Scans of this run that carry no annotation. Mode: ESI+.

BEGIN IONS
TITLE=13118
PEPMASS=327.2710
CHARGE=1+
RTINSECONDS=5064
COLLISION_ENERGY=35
137.125 4
183.082 5
251.097 14
252.950 28
255.131 7
283.118 8
293.312 4
297.224 6
311.210 100
312.120 5
END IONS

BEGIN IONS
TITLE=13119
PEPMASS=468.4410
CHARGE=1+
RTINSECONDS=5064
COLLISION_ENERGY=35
328.400 11
368.339 100
END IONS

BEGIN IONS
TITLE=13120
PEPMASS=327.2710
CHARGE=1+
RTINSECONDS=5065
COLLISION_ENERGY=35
214.123 5
250.302 6
282.229 5
310.160 100
END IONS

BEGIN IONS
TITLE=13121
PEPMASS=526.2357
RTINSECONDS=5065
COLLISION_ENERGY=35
179.025 37
330.782 36
366.292 63
396.436 34
448.195 47
451.659 46
481.479 36
485.383 34
507.990 92
509.582 100
END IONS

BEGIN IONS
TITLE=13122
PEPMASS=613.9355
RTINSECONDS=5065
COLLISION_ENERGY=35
209.194 26
393.432 30
409.382 100
441.357 30
481.510 28
483.399 36
554.606 35
581.180 34
595.403 58
596.475 44
END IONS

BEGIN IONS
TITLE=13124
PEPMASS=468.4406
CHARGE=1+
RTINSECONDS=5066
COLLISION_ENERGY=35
328.222 7
368.441 100
END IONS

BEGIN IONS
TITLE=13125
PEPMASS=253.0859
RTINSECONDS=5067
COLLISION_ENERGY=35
129.051 11
150.993 100
195.147 19
197.127 21
211.142 8
216.923 9
225.214 19
234.219 19
235.112 49
238.056 9
END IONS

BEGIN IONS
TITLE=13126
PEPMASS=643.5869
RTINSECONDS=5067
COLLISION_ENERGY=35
254.998 27
297.156 28
323.319 29
349.156 69
397.433 54
453.440 25
466.868 25
513.270 28
608.277 25
625.481 100
END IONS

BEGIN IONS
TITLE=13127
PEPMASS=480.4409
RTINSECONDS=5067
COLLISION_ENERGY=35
226.089 9
269.078 9
322.301 17
352.374 9
406.191 9
420.165 20
421.285 15
422.309 9
462.288 100
463.439 21
END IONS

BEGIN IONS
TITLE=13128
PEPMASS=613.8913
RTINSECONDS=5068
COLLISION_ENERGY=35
296.983 55
311.231 47
365.010 53
381.204 45
425.091 66
483.278 46
539.223 52
553.388 67
555.502 58
595.455 100
END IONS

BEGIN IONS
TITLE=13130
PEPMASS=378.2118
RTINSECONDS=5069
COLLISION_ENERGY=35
141.024 35
190.143 18
272.326 35
278.260 40
318.232 32
320.323 42
333.216 22
337.037 22
359.831 54
361.129 100
END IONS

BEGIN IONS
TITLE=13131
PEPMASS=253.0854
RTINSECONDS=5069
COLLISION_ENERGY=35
108.888 18
124.847 12
129.073 19
151.034 100
195.095 29
211.093 24
217.154 19
225.231 20
234.973 70
237.929 18
END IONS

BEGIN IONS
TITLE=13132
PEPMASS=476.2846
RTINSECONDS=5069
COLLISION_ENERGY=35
241.218 22
269.229 15
309.142 15
325.229 26
364.068 18
401.700 35
419.798 75
429.037 15
458.315 100
459.233 89
END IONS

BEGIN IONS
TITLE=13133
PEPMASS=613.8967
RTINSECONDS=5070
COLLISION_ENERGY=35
251.106 31
309.195 50
336.314 43
351.147 49
409.376 35
525.470 54
553.397 87
577.251 41
595.179 100
596.229 73
END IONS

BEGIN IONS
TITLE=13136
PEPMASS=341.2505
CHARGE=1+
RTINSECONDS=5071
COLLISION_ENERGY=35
307.204 7
325.196 100
END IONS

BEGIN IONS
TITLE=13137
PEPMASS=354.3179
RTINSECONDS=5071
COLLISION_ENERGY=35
295.105 6
313.125 98
318.053 4
330.959 41
336.296 100
END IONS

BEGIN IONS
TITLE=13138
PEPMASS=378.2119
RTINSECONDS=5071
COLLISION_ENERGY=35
123.037 39
167.069 19
210.129 21
271.805 19
289.021 49
300.700 31
319.260 21
343.101 52
359.687 35
361.290 100
END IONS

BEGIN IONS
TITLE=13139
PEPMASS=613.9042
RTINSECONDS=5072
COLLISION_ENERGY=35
223.118 25
367.349 41
393.017 24
411.387 24
483.310 39
553.481 38
578.968 38
581.581 25
595.375 100
596.407 29
END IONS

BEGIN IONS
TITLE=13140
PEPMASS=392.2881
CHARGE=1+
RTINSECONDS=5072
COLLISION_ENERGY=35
148.994 100
149.876 39
169.166 15
261.098 13
279.116 20
279.892 17
332.861 13
357.121 23
374.390 58
375.077 42
END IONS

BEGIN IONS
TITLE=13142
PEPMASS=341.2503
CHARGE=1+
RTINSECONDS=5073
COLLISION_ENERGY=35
135.088 6
247.273 6
323.270 100
END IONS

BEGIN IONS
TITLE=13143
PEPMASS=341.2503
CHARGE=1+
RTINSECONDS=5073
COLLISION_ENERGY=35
307.250 8
325.246 100
END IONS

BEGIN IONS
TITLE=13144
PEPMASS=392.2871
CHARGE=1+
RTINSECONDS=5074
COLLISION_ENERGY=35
149.090 100
150.147 17
166.914 60
251.278 17
261.145 21
279.194 16
280.051 31
343.167 33
356.848 19
374.384 17
END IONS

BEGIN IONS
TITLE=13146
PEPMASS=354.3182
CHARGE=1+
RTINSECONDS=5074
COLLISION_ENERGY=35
295.199 7
313.225 100
330.353 8
331.165 34
336.246 89
337.198 4
END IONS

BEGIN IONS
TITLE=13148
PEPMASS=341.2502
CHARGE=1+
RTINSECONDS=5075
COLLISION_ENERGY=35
121.074 5
135.090 5
247.246 6
305.248 5
323.263 100
END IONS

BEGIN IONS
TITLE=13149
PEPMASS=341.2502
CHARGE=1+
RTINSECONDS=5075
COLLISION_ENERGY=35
307.263 10
324.766 20
325.385 100
END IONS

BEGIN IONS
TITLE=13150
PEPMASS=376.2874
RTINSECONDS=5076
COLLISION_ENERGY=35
241.168 36
243.035 29
250.033 31
298.828 39
301.368 19
334.195 20
341.393 55
354.691 17
358.110 100
359.101 53
END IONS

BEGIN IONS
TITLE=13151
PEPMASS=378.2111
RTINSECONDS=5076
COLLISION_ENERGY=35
138.895 46
141.033 32
241.173 31
249.221 34
288.768 32
304.237 36
359.709 34
360.366 100
361.162 30
369.975 31
END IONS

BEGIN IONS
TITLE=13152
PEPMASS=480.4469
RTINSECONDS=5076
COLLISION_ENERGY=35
224.196 10
237.137 9
253.246 10
268.780 11
392.391 13
420.296 12
434.189 17
444.835 48
462.263 100
463.142 57
END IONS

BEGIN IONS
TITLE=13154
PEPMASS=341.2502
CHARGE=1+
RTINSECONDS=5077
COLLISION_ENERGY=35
135.085 4
247.169 7
305.239 5
323.189 100
END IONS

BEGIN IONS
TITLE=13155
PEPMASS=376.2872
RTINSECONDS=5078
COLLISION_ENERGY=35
227.193 18
235.182 20
236.210 19
249.129 20
261.272 22
326.932 18
340.365 32
341.389 56
359.225 100
367.286 17
END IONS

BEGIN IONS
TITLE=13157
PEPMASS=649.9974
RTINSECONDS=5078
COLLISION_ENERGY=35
322.390 32
351.282 35
433.267 32
505.263 33
519.127 55
562.348 44
589.308 83
593.383 42
613.684 29
631.279 100
END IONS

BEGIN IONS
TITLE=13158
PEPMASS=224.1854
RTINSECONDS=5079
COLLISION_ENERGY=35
182.884 100
200.798 6
207.016 33
208.036 4
END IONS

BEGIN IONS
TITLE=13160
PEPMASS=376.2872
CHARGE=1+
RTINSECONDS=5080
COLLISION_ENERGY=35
169.191 47
299.203 18
319.033 30
320.128 21
327.187 26
332.024 18
341.191 82
358.205 100
359.011 65
366.811 18
END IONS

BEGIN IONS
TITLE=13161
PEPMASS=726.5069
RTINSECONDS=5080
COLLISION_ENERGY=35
295.089 46
447.300 40
503.559 42
522.489 38
577.227 46
596.843 74
597.649 100
613.305 39
685.119 65
708.315 92
END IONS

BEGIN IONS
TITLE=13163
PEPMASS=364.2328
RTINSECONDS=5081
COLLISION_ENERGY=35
248.254 16
254.004 20
300.190 21
301.127 24
306.283 21
328.305 19
336.165 22
336.854 20
346.342 100
347.315 21
END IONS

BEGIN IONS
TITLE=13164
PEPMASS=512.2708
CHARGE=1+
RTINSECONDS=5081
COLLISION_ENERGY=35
268.059 29
310.019 20
352.209 33
409.062 23
451.848 35
462.943 31
477.298 33
493.492 52
494.290 100
495.398 44
END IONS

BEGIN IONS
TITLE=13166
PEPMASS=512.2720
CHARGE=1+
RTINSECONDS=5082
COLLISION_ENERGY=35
311.272 9
327.223 18
397.777 10
421.300 8
422.145 9
452.338 27
466.485 9
481.280 19
494.135 100
495.291 22
END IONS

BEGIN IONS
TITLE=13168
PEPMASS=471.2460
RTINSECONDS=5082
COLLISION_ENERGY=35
177.000 7
217.916 50
265.106 8
283.138 10
311.234 10
430.066 100
447.128 14
452.492 9
453.340 30
454.304 14
END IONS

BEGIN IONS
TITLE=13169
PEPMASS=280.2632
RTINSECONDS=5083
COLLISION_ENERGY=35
128.093 7
194.081 6
221.861 17
236.104 14
245.283 52
248.971 7
262.152 17
263.209 100
264.128 6
265.053 21
END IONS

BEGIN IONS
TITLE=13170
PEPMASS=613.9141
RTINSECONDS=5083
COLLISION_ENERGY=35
311.273 40
319.314 25
351.169 39
367.298 29
422.013 35
483.190 49
539.257 76
553.475 27
595.684 100
596.617 38
END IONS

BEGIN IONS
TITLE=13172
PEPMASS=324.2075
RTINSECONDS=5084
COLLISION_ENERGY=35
268.094 100
END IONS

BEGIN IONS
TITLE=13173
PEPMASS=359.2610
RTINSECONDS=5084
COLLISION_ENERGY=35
197.176 4
247.291 6
251.217 10
265.291 10
275.177 6
299.078 5
341.254 100
END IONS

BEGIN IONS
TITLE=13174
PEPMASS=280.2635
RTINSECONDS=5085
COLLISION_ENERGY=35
109.021 5
151.137 5
165.051 8
194.081 6
210.193 6
245.264 52
249.040 14
262.305 17
263.250 100
265.069 14
END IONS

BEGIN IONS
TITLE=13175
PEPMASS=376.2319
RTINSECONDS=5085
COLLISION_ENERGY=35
171.077 49
176.226 13
255.720 21
284.088 17
320.726 13
341.250 100
344.981 26
347.909 19
358.318 90
359.054 20
END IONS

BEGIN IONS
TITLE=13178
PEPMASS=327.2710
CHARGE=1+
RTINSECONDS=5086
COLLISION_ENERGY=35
250.313 4
282.154 5
292.284 4
310.143 100
END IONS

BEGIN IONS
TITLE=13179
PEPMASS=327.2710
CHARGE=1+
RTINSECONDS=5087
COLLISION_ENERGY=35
136.989 5
181.020 5
215.164 6
227.070 5
229.153 4
251.030 17
252.993 33
255.147 14
311.183 100
312.078 5
END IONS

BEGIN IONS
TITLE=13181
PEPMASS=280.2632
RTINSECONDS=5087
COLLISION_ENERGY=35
94.928 4
163.083 4
165.103 8
179.055 4
194.063 6
236.065 8
245.200 46
262.054 14
263.252 100
265.189 12
END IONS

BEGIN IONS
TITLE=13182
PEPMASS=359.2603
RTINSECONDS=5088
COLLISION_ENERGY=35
168.814 5
251.182 22
255.148 4
265.217 13
271.125 5
299.324 11
315.234 4
323.180 7
341.342 100
END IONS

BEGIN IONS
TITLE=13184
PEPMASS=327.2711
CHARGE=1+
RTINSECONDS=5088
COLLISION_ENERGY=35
186.998 4
197.110 5
215.109 6
250.786 16
253.068 29
255.092 11
283.207 8
297.248 10
311.222 100
END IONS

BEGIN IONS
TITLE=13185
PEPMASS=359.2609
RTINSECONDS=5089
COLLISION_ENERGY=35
265.326 13
271.230 6
301.220 6
313.286 4
315.341 9
323.340 11
341.310 100
END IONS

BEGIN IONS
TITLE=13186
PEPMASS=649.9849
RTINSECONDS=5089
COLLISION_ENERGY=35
375.302 22
422.511 19
460.847 18
519.252 22
537.037 28
561.357 33
589.418 50
591.548 18
593.329 44
631.487 100
END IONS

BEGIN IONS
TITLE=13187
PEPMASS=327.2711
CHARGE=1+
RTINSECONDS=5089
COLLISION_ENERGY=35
214.152 6
228.179 5
250.240 7
282.207 4
310.162 100
311.186 5
END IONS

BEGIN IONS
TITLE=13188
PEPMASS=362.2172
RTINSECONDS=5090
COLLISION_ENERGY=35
127.010 14
148.880 12
167.093 14
255.284 19
305.167 27
343.226 24
344.311 100
345.357 19
349.927 18
353.359 53
END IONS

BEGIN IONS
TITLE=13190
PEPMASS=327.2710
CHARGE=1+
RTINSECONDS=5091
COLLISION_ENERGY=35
97.028 5
174.970 8
176.971 5
250.850 19
252.923 33
255.099 8
283.078 5
293.307 6
311.153 100
312.160 5
END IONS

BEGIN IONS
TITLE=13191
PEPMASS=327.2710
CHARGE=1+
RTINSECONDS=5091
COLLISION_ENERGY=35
155.077 5
228.150 5
250.272 8
282.286 5
292.296 7
310.158 100
311.128 6
END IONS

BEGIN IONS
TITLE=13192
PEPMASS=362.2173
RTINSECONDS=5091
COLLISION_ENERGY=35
112.925 26
122.871 22
244.127 19
254.981 23
302.376 29
305.167 23
331.144 58
333.255 25
344.346 100
345.125 32
END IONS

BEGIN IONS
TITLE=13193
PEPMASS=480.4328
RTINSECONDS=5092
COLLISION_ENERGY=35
231.161 46
319.038 20
379.232 22
384.722 21
418.975 20
420.420 44
423.280 34
434.673 38
462.290 100
463.390 56
END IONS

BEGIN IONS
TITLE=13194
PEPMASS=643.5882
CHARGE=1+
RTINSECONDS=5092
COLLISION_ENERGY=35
297.138 31
341.126 30
367.389 30
397.677 33
439.381 32
497.479 42
511.343 32
555.113 42
607.620 32
625.411 100
END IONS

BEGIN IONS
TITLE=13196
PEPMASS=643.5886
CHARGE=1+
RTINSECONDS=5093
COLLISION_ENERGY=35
325.274 44
381.945 49
399.330 63
451.454 50
498.244 56
530.934 41
583.254 57
590.075 42
624.994 100
625.717 47
END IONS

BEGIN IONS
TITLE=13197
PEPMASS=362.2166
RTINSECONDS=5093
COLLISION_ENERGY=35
129.079 12
256.313 13
262.142 12
288.253 11
309.314 14
321.159 21
327.150 15
341.930 13
344.199 100
344.989 44
END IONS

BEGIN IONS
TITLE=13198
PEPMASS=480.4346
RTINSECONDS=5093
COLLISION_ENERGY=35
280.312 14
323.207 11
328.218 9
374.318 10
420.424 11
422.460 17
434.154 11
445.124 20
462.415 100
463.357 11
END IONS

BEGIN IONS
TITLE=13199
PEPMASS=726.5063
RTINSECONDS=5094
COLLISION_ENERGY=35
329.010 20
399.355 19
475.571 18
568.143 19
576.304 17
597.620 100
649.422 20
665.877 22
690.785 16
707.966 67
END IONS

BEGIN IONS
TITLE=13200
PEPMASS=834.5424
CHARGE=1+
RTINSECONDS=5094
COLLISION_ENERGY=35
313.234 51
539.292 27
561.523 39
573.466 71
590.796 41
591.565 69
608.245 29
799.466 56
816.928 100
817.851 27
END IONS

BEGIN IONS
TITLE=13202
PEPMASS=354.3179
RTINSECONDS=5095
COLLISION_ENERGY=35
295.211 4
313.159 100
330.969 30
336.264 90
337.205 6
END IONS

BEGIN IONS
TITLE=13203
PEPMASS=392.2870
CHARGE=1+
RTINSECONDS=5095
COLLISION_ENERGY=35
148.985 100
150.011 44
261.038 12
278.933 34
280.065 12
328.880 11
346.758 11
361.147 27
374.322 58
375.163 9
END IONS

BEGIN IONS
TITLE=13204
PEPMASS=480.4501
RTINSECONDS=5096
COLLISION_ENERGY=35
314.237 15
419.177 15
420.475 15
423.233 16
430.858 14
434.431 15
435.343 15
444.435 23
462.251 100
463.286 52
END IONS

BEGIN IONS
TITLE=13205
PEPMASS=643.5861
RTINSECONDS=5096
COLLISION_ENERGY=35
285.049 60
323.159 62
351.414 54
353.108 61
511.207 67
528.487 53
557.809 54
576.232 56
583.380 86
625.288 100
END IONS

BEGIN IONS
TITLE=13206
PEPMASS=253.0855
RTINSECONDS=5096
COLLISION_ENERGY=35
149.065 13
151.028 72
177.052 24
195.097 27
197.173 18
207.109 19
211.240 14
217.166 21
225.151 28
235.065 100
END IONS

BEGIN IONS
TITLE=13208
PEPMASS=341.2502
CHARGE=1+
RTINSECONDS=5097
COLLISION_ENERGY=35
307.162 7
325.204 100
END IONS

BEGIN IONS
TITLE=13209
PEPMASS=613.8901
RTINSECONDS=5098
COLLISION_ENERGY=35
423.242 32
439.229 38
453.386 34
483.209 58
498.657 26
540.519 37
553.409 51
555.493 26
595.385 100
596.615 39
END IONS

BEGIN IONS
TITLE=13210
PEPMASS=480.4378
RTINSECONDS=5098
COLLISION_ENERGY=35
322.400 18
376.195 24
377.142 18
418.153 21
420.273 39
421.146 27
444.668 20
445.351 26
462.398 100
463.359 46
END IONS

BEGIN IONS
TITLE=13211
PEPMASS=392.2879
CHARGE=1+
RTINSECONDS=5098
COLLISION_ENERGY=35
148.902 100
150.002 53
167.073 23
167.997 16
261.219 23
278.993 34
334.372 18
356.674 15
374.246 47
375.111 21
END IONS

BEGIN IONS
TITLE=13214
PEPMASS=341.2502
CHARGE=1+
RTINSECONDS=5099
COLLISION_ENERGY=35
135.077 5
247.273 7
323.212 100
END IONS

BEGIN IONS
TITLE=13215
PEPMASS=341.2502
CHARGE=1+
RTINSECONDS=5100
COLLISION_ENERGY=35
307.337 7
325.229 100
END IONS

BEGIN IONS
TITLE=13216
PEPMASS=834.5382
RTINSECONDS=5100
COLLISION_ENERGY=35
313.358 52
539.437 38
561.200 55
573.554 86
591.234 95
591.964 29
615.536 25
781.634 24
799.425 75
817.297 100
END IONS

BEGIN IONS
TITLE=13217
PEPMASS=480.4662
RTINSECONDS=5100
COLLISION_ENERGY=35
156.997 18
249.093 19
326.057 22
392.940 27
421.424 39
435.329 22
444.124 52
444.914 28
462.206 100
463.238 87
END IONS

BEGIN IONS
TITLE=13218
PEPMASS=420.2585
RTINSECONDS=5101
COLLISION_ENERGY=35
215.041 25
322.223 34
333.142 22
358.113 20
362.164 37
384.088 33
401.061 32
402.430 100
403.286 31
411.027 33
END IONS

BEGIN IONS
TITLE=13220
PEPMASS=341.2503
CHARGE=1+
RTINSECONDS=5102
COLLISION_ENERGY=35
121.075 5
135.103 6
247.292 8
305.316 5
323.317 100
END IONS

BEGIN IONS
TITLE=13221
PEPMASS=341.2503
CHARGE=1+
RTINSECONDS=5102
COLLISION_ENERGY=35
307.337 6
325.179 100
END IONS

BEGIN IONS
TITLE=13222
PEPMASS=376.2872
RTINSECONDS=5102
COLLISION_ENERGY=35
123.001 28
156.933 19
169.008 39
209.210 23
227.191 27
310.831 22
325.126 20
341.173 99
358.166 74
358.986 100
END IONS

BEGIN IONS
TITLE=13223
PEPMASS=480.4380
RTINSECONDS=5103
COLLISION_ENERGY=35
198.232 21
207.163 18
306.168 15
419.855 19
421.387 24
422.444 19
433.948 16
444.492 48
462.517 100
463.471 21
END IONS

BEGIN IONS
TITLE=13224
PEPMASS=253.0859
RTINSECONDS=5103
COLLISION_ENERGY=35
123.010 10
151.077 100
177.060 12
195.127 16
197.075 18
211.140 15
217.082 35
225.180 16
234.224 10
235.131 73
END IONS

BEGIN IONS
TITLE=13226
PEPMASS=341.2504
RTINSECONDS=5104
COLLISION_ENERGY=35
121.027 5
135.070 6
305.231 5
323.236 100
END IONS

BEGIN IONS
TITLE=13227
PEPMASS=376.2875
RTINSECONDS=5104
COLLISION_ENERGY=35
152.824 16
255.713 14
271.268 12
277.030 19
316.375 10
324.842 24
327.243 14
341.031 100
358.208 78
359.237 39
END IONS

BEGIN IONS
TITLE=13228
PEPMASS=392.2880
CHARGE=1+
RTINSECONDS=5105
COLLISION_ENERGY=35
148.900 100
150.076 47
166.852 27
280.146 19
332.757 21
343.299 20
346.285 12
348.387 21
374.365 76
375.100 29
END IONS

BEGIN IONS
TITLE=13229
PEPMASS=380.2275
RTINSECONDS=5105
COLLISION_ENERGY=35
226.227 21
266.220 23
291.209 18
297.148 18
320.175 33
322.242 44
323.115 19
352.422 25
358.240 24
362.351 100
END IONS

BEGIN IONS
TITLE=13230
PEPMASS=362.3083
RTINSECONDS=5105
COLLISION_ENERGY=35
122.989 15
179.126 15
313.144 23
316.340 13
327.215 29
334.360 17
342.058 22
343.052 12
344.219 100
345.120 45
END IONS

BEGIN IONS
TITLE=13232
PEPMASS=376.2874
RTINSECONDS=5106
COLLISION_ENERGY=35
226.990 31
262.167 22
319.317 24
320.335 29
322.956 21
326.966 46
331.182 25
340.947 100
358.257 93
359.171 56
END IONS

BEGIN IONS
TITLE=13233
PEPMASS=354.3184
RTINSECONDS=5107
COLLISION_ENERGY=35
295.272 7
313.156 100
330.986 41
336.299 97
337.328 5
END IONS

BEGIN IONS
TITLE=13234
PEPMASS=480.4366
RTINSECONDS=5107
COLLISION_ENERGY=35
182.940 10
199.132 10
320.189 15
368.337 14
381.361 13
434.505 11
436.932 11
445.403 10
462.367 100
463.366 29
END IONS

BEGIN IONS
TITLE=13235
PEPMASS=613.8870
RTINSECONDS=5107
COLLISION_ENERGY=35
249.010 16
267.076 27
283.226 21
307.128 18
411.081 20
441.351 19
483.353 34
553.433 36
595.546 100
597.254 19
END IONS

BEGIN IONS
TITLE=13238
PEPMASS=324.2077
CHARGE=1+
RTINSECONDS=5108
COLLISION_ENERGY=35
268.151 100
END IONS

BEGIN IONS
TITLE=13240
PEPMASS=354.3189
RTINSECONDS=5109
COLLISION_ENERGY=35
295.206 8
313.264 100
331.085 41
336.246 71
END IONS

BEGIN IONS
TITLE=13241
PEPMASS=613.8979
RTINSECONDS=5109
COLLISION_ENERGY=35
311.279 38
369.129 39
425.467 50
483.267 52
512.230 52
553.371 52
577.381 42
578.307 43
595.495 100
596.468 59
END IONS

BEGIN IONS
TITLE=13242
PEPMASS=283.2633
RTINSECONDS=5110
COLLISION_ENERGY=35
94.977 19
109.009 14
123.164 8
135.011 14
149.122 12
163.161 9
165.078 9
247.284 34
265.189 100
266.813 9
END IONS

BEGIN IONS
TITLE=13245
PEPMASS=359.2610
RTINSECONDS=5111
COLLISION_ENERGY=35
251.284 16
270.877 5
341.129 100
342.078 6
END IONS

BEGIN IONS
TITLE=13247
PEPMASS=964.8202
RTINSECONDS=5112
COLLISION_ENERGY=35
402.419 35
409.302 37
540.418 38
550.401 47
591.313 28
778.553 19
924.969 100
928.933 28
946.261 27
947.295 48
END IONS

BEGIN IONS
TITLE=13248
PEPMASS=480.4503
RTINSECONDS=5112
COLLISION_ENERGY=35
279.203 14
310.052 11
320.126 12
392.283 34
420.294 19
422.482 11
434.370 32
445.250 47
462.313 100
463.288 67
END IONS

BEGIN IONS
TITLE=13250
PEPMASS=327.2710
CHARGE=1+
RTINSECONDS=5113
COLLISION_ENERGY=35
174.956 7
229.005 5
250.937 16
252.036 5
252.919 29
255.177 19
269.161 7
283.163 6
293.251 6
311.233 100
END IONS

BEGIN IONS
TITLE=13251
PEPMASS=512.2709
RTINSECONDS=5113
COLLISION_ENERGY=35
380.389 17
393.435 25
437.194 17
440.285 18
449.382 35
462.717 28
492.960 17
493.879 50
494.507 32
495.204 100
END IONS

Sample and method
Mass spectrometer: LTQ-FT (Thermo Fisher Scientific)
Sample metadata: blank injection
Project: LC-MS analysis of parsley
